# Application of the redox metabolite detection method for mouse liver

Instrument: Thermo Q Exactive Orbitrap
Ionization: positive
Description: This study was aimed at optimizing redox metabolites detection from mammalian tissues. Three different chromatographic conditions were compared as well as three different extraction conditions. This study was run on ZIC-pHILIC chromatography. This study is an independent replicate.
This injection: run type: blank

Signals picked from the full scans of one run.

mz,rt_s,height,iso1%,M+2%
128.954,452,9.6e5,-,-
382.876,452,2.9e4,-,-
166.107,453,3.4e4,-,-
223.064,455,2.7e4,-,-
250.891,457,3.2e4,-,-
72.081,458,3.0e4,-,-
115.123,460,7.3e4,-,-
413.266,461,3.5e4,-,-
238.180,464,2.8e4,-,-
74.097,466,4.3e6,-,-
140.959,472,6.3e4,-,-
139.018,476,1.6e5,-,-
74.096,478,4.5e6,-,-
181.122,481,3.0e4,-,-
685.202,487,3.3e4,-,-
74.096,488,4.4e6,-,-
139.018,488,1.7e5,-,-
135.080,488,3.1e4,-,-
185.117,491,3.2e4,-,-
188.129,491,3.2e4,-,-
74.096,493,4.6e6,-,-
146.165,493,3.1e5,-,-
135.102,496,5.1e5,-,-
366.874,496,2.9e4,-,-
74.098,497,3.9e4,-,-
200.201,497,2.8e4,-,-
304.937,497,2.8e4,-,-
74.097,500,4.0e6,-,-
146.165,503,3.3e5,-,-
139.123,509,1.5e5,-,-
154.134,509,3.3e4,-,-
104.071,512,2.1e5,-,-
274.910,512,7.8e4,-,-
168.123,512,4.3e4,-,-
139.018,514,1.8e5,-,-
155.118,514,3.5e4,-,-
74.096,518,5.9e6,-,-
183.149,518,7.3e4,-,-
139.018,521,1.9e5,-,-
280.105,521,3.1e4,-,-
186.160,524,4.6e4,-,-
236.113,524,3.2e4,-,-
135.102,526,5.3e5,-,-
234.918,529,1.4e5,-,-
125.038,530,2.9e4,-,-
128.954,532,1.1e6,-,-
74.096,533,5.3e6,5,-
138.055,535,2.8e4,-,-
178.131,536,3.1e4,-,-
123.080,536,2.7e4,-,-
139.018,538,1.8e5,-,-
556.441,538,3.2e4,-,-
202.934,539,3.2e4,-,-
75.094,539,3.0e4,-,-
135.102,542,5.0e5,-,-
612.181,542,3.3e4,-,-
125.038,549,2.9e4,-,-
139.018,550,2.0e5,-,-
98.984,550,4.1e4,-,-
123.117,550,3.3e4,-,-
278.903,550,3.2e4,-,-
218.936,550,3.1e4,-,-
422.869,550,3.0e4,-,-
101.107,552,3.2e4,-,-
102.128,553,2.6e5,9,-
74.096,555,5.9e6,5,-
146.165,555,4.2e5,-,-
122.060,558,3.5e4,-,-
168.946,559,9.5e4,-,-
75.100,561,3.1e5,-,-
102.128,561,2.5e5,-,-
98.984,562,4.3e4,-,-
100.024,562,3.1e4,-,-
125.038,565,3.2e4,-,-
74.096,567,6.5e6,-,-
135.102,568,4.9e5,-,-
546.463,568,2.8e4,-,-
304.937,570,3.3e4,-,-
156.991,570,3.0e4,-,-
98.984,573,4.4e4,-,-
122.006,574,6.2e4,-,-
125.038,574,3.0e4,-,-
125.096,576,3.6e4,-,-
167.154,576,2.9e4,-,-
135.102,577,4.7e5,-,-
414.849,583,2.8e4,-,-
425.287,585,2.8e4,-,-
74.096,586,5.1e6,-,-
125.038,586,3.2e4,-,-
195.974,588,3.5e4,-,-
131.118,588,3.2e4,-,-
658.509,589,3.3e4,-,-
139.018,592,2.2e5,-,-
146.165,594,5.2e5,-,-
135.102,594,5.1e5,-,-
141.051,594,8.6e4,-,-
308.885,594,7.6e4,-,-
111.092,594,5.6e4,-,-
118.086,594,4.8e4,-,-
74.099,594,4.2e4,-,-
125.038,594,3.4e4,-,-
292.908,594,2.8e4,-,-
74.096,597,5.9e6,5,-
130.050,598,2.7e4,-,-
98.984,600,3.9e4,-,-
374.857,602,3.7e4,-,-
123.040,606,2.3e5,-,-
139.018,606,2.1e5,-,-
157.029,606,2.9e4,-,-
135.102,609,4.7e5,-,-
97.991,609,1.9e5,-,-
130.159,611,5.5e5,-,-
197.008,611,4.3e4,-,-
74.096,613,4.8e6,-,-
268.893,615,9.4e4,-,-
164.067,617,1.5e5,-,-
242.914,617,5.9e4,-,-
226.936,617,5.9e4,-,-
128.954,620,1.2e6,-,-
82.014,620,4.6e4,-,-
125.038,620,2.7e4,-,-
96.957,622,8.3e4,-,-
211.952,622,2.9e4,-,-
186.944,624,1.2e5,-,-
74.098,624,4.1e4,-,-
124.041,624,3.6e4,-,-
74.096,626,3.9e6,-,-
135.102,626,4.8e5,-,-
463.147,628,4.0e4,-,-
344.892,628,3.3e4,-,-
261.946,628,2.9e4,-,-
408.272,630,2.9e4,-,-
170.925,630,2.7e4,-,-
374.063,633,3.1e4,-,-
74.098,635,4.6e4,-,-
340.882,637,4.1e4,-,-
186.149,637,2.9e4,-,-
180.044,639,5.1e4,-,-
342.861,639,2.8e4,-,-
157.134,641,3.2e4,-,-
237.169,641,2.9e4,-,-
465.376,641,2.8e4,-,-
125.038,644,3.0e4,-,-
220.920,646,3.9e4,-,-
304.937,646,3.7e4,-,-
180.159,646,3.3e4,-,-
226.159,646,2.9e4,-,-
74.098,648,3.9e4,-,-
664.462,648,3.4e4,-,-
135.102,650,4.8e5,-,-
488.358,650,4.7e4,-,-
203.183,650,3.1e4,-,-
139.050,652,5.4e4,-,-
178.131,652,2.9e4,-,-
125.038,652,2.8e4,-,-
203.956,655,7.9e4,-,-
121.040,655,2.8e4,-,-
217.107,655,2.7e4,-,-
74.096,657,4.0e6,-,-
117.139,657,3.6e4,-,-
526.431,657,3.4e4,-,-
350.326,657,2.8e4,-,-
305.268,657,2.7e4,-,-
408.272,659,2.8e4,-,-
424.363,663,3.2e4,-,-
146.165,666,5.0e5,-,-
260.912,668,3.8e4,-,-
125.038,668,3.5e4,-,-
137.984,670,7.0e4,-,-
211.952,670,3.2e4,-,-
212.986,670,3.2e4,-,-
74.097,672,2.5e6,-,-
125.096,672,2.8e4,-,-
302.868,672,2.7e4,-,-
172.097,674,3.0e4,-,-
236.897,676,6.7e4,-,-
164.930,676,2.7e4,-,-
327.078,676,2.7e4,-,-
143.107,679,4.1e4,-,-
116.002,679,2.8e4,-,-
327.253,681,3.1e4,-,-
127.075,681,2.9e4,-,-
394.352,681,2.8e4,-,-
304.899,683,2.7e4,-,-
98.984,685,4.2e4,-,-
135.080,685,2.7e4,-,-
135.102,687,4.8e5,-,-
476.394,687,3.4e4,-,-
482.405,687,3.0e4,-,-
174.992,687,2.9e4,-,-
278.903,687,2.8e4,-,-
139.075,690,2.8e4,-,-
125.038,692,3.3e4,-,-
157.029,692,2.9e4,-,-
183.102,692,2.8e4,-,-
570.457,694,3.0e4,-,-
465.376,694,2.9e4,-,-
135.102,696,4.8e5,-,-
130.159,696,3.8e5,-,-
139.018,696,2.2e5,-,-
142.948,696,3.1e4,-,-
186.185,696,2.8e4,-,-
226.159,698,3.3e4,-,-
287.221,698,3.0e4,-,-
166.064,698,2.8e4,-,-
156.991,701,2.8e4,-,-
130.159,703,3.8e5,-,-
125.038,703,2.9e4,-,-
74.096,705,3.3e6,-,-
253.179,707,3.5e4,-,-
127.075,707,2.9e4,-,-
155.118,707,2.8e4,-,-
164.921,709,1.6e5,-,-
239.922,709,4.9e4,-,-
142.939,712,9.4e4,-,-
238.888,712,4.3e4,-,-
240.956,712,4.2e4,-,-
526.431,712,3.7e4,-,-
260.001,712,3.4e4,-,-
98.984,714,4.4e4,-,-
664.462,714,3.5e4,-,-
437.345,714,2.8e4,-,-
125.038,714,2.7e4,-,-
204.913,716,5.0e4,-,-
139.050,716,4.9e4,-,-
171.959,716,3.0e4,-,-
169.134,720,3.1e4,-,-
362.211,725,2.8e4,-,-
570.456,727,2.8e4,-,-
135.102,731,4.6e5,-,-
139.050,733,5.4e4,-,-
327.078,733,3.3e4,-,-
394.352,733,2.8e4,-,-
120.972,738,6.3e4,-,-
125.038,740,3.3e4,-,-
612.181,740,2.8e4,-,-
171.959,740,2.7e4,-,-
74.096,742,3.6e6,-,-
557.246,742,4.2e4,-,-
220.133,742,3.2e4,-,-
408.272,742,2.9e4,-,-
150.027,744,3.3e4,-,-
130.933,747,4.4e4,-,-
327.252,749,2.7e4,-,-
322.910,753,3.1e4,-,-
125.038,753,3.0e4,-,-
179.064,753,2.8e4,-,-
374.857,755,3.6e4,-,-
570.457,755,3.1e4,-,-
312.167,755,3.0e4,-,-
185.117,755,2.9e4,-,-
74.096,757,3.4e6,-,-
135.102,757,4.8e5,-,-
327.078,757,2.9e4,-,-
214.180,757,2.8e4,-,-
130.159,760,4.2e5,-,-
139.050,760,6.2e4,-,-
184.073,760,3.3e4,-,-
465.376,760,2.9e4,-,-
107.070,760,2.8e4,-,-
74.096,762,3.5e6,-,-
146.165,762,5.0e5,-,-
444.331,762,3.7e4,-,-
211.952,762,3.4e4,-,-
322.295,762,3.3e4,-,-
198.113,762,3.0e4,-,-
448.290,762,3.0e4,-,-
664.461,764,3.4e4,-,-
168.138,764,2.8e4,-,-
139.018,766,2.2e5,-,-
482.405,766,4.4e4,-,-
132.102,766,2.9e4,-,-
125.038,766,2.7e4,-,-
74.096,768,2.8e6,-,-
294.227,771,4.0e4,-,-
435.300,771,3.5e4,-,-
415.042,771,3.0e4,-,-
266.914,771,3.0e4,-,-
280.162,771,2.7e4,-,-
204.087,773,3.5e4,-,-
350.326,773,2.9e4,-,-
183.102,773,2.7e4,-,-
177.091,775,3.7e4,-,-
184.073,775,3.1e4,-,-
128.071,775,2.8e4,-,-
252.159,777,2.8e4,-,-
186.149,779,2.9e4,-,-
98.984,784,4.4e4,-,-
74.096,786,2.7e6,-,-
421.321,788,3.2e4,-,-
130.086,788,3.0e4,-,-
135.102,790,4.7e5,-,-
190.050,790,3.1e4,-,-
74.096,793,3.8e6,-,-
130.159,793,3.9e5,-,-
268.104,793,3.3e4,-,-
214.180,793,3.3e4,-,-
415.211,793,3.1e4,-,-
252.159,793,2.8e4,-,-
211.169,793,2.7e4,-,-
218.895,797,4.4e4,-,-
416.373,801,2.8e4,-,-
139.018,803,1.8e5,-,-
139.050,803,6.2e4,-,-
759.221,803,2.7e4,-,-
526.431,803,2.7e4,-,-
322.295,808,2.9e4,-,-
125.038,812,3.0e4,-,-
229.235,814,3.3e4,-,-
74.096,817,3.1e6,-,-
184.073,819,3.0e4,-,-
444.331,819,3.0e4,-,-
157.122,819,2.8e4,-,-
74.097,821,2.6e6,-,-
130.159,821,3.1e5,-,-
304.937,821,3.2e4,-,-
173.165,821,3.1e4,-,-
362.211,821,3.0e4,-,-
327.252,821,2.8e4,-,-
374.857,823,3.3e4,-,-
204.087,823,3.3e4,-,-
135.102,830,4.8e5,-,-
123.055,830,1.7e5,-,-
170.925,830,3.1e4,-,-
98.984,832,3.9e4,-,-
74.097,836,2.1e6,-,-
135.102,841,4.6e5,-,-
139.018,842,2.0e5,-,-
664.461,842,2.9e4,-,-
135.102,845,4.6e5,-,-
212.986,845,3.0e4,-,-
139.018,848,1.6e5,-,-
139.050,851,5.3e4,-,-
98.984,853,3.2e4,-,-
535.265,853,3.0e4,-,-
171.959,854,3.1e4,-,-
130.159,857,3.5e5,-,-
139.018,857,1.8e5,-,-
139.050,857,7.3e4,-,-
476.394,857,3.1e4,-,-
368.425,857,3.0e4,-,-
444.331,857,3.0e4,-,-
74.096,860,4.0e6,6,-
98.984,863,3.8e4,-,-
100.024,863,3.0e4,-,-
74.096,872,4.0e6,-,-
135.102,872,5.1e5,-,-
526.431,872,2.9e4,-,-
139.018,875,1.6e5,-,-
98.984,881,3.6e4,-,-
139.018,884,1.7e5,-,-
266.914,884,3.0e4,-,-
74.096,886,4.1e6,-,-
98.984,889,3.9e4,-,-
173.154,889,2.7e4,-,-
74.096,895,3.6e6,-,-
74.096,901,4.1e6,5,-
146.165,901,4.7e5,-,-
435.300,901,2.8e4,-,-
438.378,903,2.9e4,-,-
139.018,906,1.8e5,-,-
217.107,912,2.9e4,-,-
74.096,915,3.4e6,-,-
488.300,927,2.7e4,-,-
332.999,928,2.9e4,-,-
135.102,930,4.7e5,-,-
139.018,930,1.6e5,-,-
74.096,931,3.4e6,-,-
123.055,931,1.6e5,-,-
98.984,936,4.3e4,-,-
125.038,936,3.0e4,-,-
195.088,939,2.7e4,-,-
126.055,940,4.2e4,-,-
74.096,942,3.8e6,-,-
146.165,942,4.5e5,-,-
98.984,943,3.2e4,-,-
135.102,954,4.5e5,-,-
685.201,957,2.7e4,-,-
74.097,960,2.9e6,-,-
74.096,963,3.9e6,-,-
280.162,963,2.8e4,-,-
139.050,964,6.3e4,-,-
123.055,969,1.7e5,-,-
74.098,970,3.2e4,-,-
139.018,973,1.5e5,-,-
98.984,973,3.6e4,-,-
135.102,975,5.1e5,-,-
126.055,978,4.1e4,-,-
74.096,983,4.1e6,5,-
146.165,983,5.0e5,-,-
130.159,983,2.8e5,-,-
135.102,986,4.6e5,-,-
139.018,986,1.3e5,-,-
157.086,986,2.7e4,-,-
139.018,993,1.5e5,-,-
98.984,993,3.7e4,-,-
135.102,1002,4.5e5,-,-
74.096,1005,3.9e6,-,-
114.091,1005,5.7e5,-,-
139.018,1007,1.4e5,-,-
